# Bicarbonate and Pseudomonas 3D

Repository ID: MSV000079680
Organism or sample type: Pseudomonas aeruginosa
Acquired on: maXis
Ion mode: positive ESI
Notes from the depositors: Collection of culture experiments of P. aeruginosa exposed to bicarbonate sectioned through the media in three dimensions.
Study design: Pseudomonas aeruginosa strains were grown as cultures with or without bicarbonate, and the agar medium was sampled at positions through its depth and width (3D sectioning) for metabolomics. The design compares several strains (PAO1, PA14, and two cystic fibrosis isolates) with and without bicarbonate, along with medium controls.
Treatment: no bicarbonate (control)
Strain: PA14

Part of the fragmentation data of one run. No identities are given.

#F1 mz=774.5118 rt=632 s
strong (>30%): 184.0691 772.4828 774.5109
medium (5-30%): 195.0068 209.0986 288.2007 335.2260 337.1408 342.2883 351.1836 475.3640 508.3299 551.4565 714.5007 732.6050 771.5079 772.5504 772.6078

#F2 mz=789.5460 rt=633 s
strong (>30%): 184.0712 789.5474
medium (5-30%): 85.0354 123.1197 124.0804 125.0617 162.8823 179.0444 185.0761 279.0056 280.0857 352.2892 353.1553 606.5384 617.3784 729.5024 786.5893 787.5309

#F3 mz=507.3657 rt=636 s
strong (>30%): 97.1005 101.0631 124.0840 138.0800 151.0794 254.2834 268.2979 270.3111 282.3148 285.2958 337.0827 395.2331 492.5457 503.5330 505.3477 505.4260 505.4995 507.3592

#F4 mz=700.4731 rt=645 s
strong (>30%): 700.4727
medium (5-30%): 124.0855 133.0825 184.0725 215.1110 241.1922 255.1636 260.1652 302.1360 320.1476 403.3666 437.3366 472.2607 525.5110 564.4850 588.3698 640.4473 641.4579

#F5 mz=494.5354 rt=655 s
strong (>30%): 494.5371
medium (5-30%): 242.2462 256.2646 270.2713
weak (<5%): 102.0900 109.1006 116.1050 139.1143 243.2542 243.2952 254.2836 257.2745 260.1655 270.3151 293.2938 301.1505 329.3142 461.8831

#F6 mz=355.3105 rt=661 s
strong (>30%): 355.3092
medium (5-30%): 86.0950 90.0422 97.0922 107.0823 113.0435 119.0865 120.0451 125.1290 132.0752 133.0717 144.1368 158.0834 159.0886 171.0916 172.0836 205.0175 227.1056

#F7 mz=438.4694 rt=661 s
strong (>30%): 438.4701
medium (5-30%): 86.0941 88.0687 101.0673 107.0507 109.0613 113.0921 122.1033 123.1137 131.0796 196.1750 214.2189 284.1738 289.0568 296.0333 372.1968 403.4085 436.4029

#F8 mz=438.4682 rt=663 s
strong (>30%): 438.4723
medium (5-30%): 72.9508 85.0945 95.0794 102.0891 111.1116 121.0980 179.0799 186.1880 200.2000 214.2186 229.2346 241.2027 243.2818 267.1690 283.1261 324.2879 419.2273

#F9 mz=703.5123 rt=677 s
strong (>30%): 703.5162
medium (5-30%): 155.0664 163.0684 184.0752 219.0777 225.2164 265.2649 282.2702 296.3139 306.2122 323.1684 497.0826 563.5066 564.5062 567.4671 591.3947 594.4026 701.5030

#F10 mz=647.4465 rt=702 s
strong (>30%): 647.4471
medium (5-30%): 83.0834 125.0940 184.0770 213.0730 264.2654 265.2612 423.1949 535.3192 536.3149 645.5281
weak (<5%): 113.0576 297.1031 349.1173 363.2220 455.1508 556.4844 605.4344

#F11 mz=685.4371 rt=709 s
strong (>30%): 685.4390
medium (5-30%): 125.0690 221.0874 247.1666 255.1681 263.1327 273.1315 285.0076 341.0182 343.0143 345.1308 355.0734 356.0808 359.0309 360.0330 431.0894 432.0673 495.2600

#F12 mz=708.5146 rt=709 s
strong (>30%): 551.3349 607.3945 608.4009 663.4601 664.4528
medium (5-30%): 121.0973 224.0784 260.1719 272.2584 288.1968 379.2247 495.2711 495.3334 496.2583 496.2980 538.1982 552.3325 665.4661

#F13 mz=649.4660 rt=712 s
strong (>30%): 213.0763 589.4487 647.4545 649.4592
medium (5-30%): 137.0544 149.0829 177.0586 193.0470 214.0740 264.2680 286.1657 308.3412 333.0680 474.3148 475.2934 484.1779 529.5634 535.3218

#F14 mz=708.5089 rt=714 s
strong (>30%): 495.2631 551.3280 607.3882 608.3942 663.4548 664.4559
medium (5-30%): 260.1649 412.2574 439.2052 496.2678 505.1289 551.4183 552.3291 553.3312 609.3912 665.4537 687.4694 708.4988

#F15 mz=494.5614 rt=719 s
strong (>30%): 494.5602
medium (5-30%): 85.0972 97.1029 171.1760 242.2847 434.3335
weak (<5%): 99.0775 117.0655 138.0904 222.2139 226.1455 262.1599 325.1401 371.1540 406.3236 415.3283 435.3241 475.4532

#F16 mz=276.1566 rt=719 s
strong (>30%): 175.0606
medium (5-30%): 103.0502 117.0677 121.0324 125.0231 129.0627 146.0564 147.0641 149.0184 163.0614 174.0462 176.0641 186.0499 188.0681 189.0829 202.0856 274.1813 274.2758

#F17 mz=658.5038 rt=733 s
strong (>30%): 225.0751 658.5002
medium (5-30%): 124.0872 161.0612 179.0663 207.0599 226.0766 228.0796 243.0879 332.1997 489.3076 546.3776 549.3317 550.3358 601.4432 602.4466 656.4824
weak (<5%): 407.2492

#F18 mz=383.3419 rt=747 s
strong (>30%): 383.3422
medium (5-30%): 97.0628 97.0981 119.0865 131.0705 172.0738 194.1643 197.1115 211.0959 239.1201 239.1939 243.1855 255.1965 269.7679 270.1173 281.6928 286.1811 335.3047

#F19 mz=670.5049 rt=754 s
strong (>30%): 670.5068
medium (5-30%): 205.0517 209.1481 249.0231 251.0757 287.1943 288.1938 314.2683 339.3316 343.2299 377.1371 385.2755 495.3379 558.3859 559.3806 560.3828 667.3901 668.3939

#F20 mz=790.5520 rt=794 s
strong (>30%): 184.0711 605.5557 606.5574
medium (5-30%): 93.9851 106.0470 120.0056 137.1363 185.0830 204.0901 239.9933 261.1043 265.2524 268.9287 352.2925 356.6837 570.7991 605.6672 788.4958

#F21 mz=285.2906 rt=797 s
strong (>30%): 146.0587 175.0633 186.0550 188.0666
medium (5-30%): 93.0531 104.0488 134.0574 147.0651 147.1163 149.0709 162.0547 176.0649 186.0834 187.0602 194.8660 223.9000 227.1898 243.8745

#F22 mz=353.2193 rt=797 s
strong (>30%): 124.0844 148.0864 230.1390
medium (5-30%): 107.0562 109.0777 131.0635 147.0965 149.0875 172.0802 189.1088 229.1438 231.1265 232.1252 232.1462 242.1416 254.1440 270.0679 297.1411

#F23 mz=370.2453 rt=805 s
strong (>30%): 124.0843
medium (5-30%): 107.0547 115.9638 148.0822 165.1026 165.1230 172.8593 176.9552 189.1092 214.1041 251.9959 269.9046 273.1605 276.9120 296.2415 308.9378 317.1675 353.8500

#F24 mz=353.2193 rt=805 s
strong (>30%): 148.0845 230.1395
medium (5-30%): 134.9400 157.0278 172.1101 188.1236 189.1211 191.0770 196.0744 212.8959 232.1689 248.9286 255.1463 259.8695 263.8743 265.8963 291.8682 302.9091

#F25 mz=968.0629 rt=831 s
strong (>30%): 922.0150
medium (5-30%): 95.0829 136.0690 294.0043 322.1532 420.4802 489.2588 503.2736 509.0875 655.2935 677.9308 702.5955 735.0494 784.0018 795.0159 819.0543 923.0144 924.0496
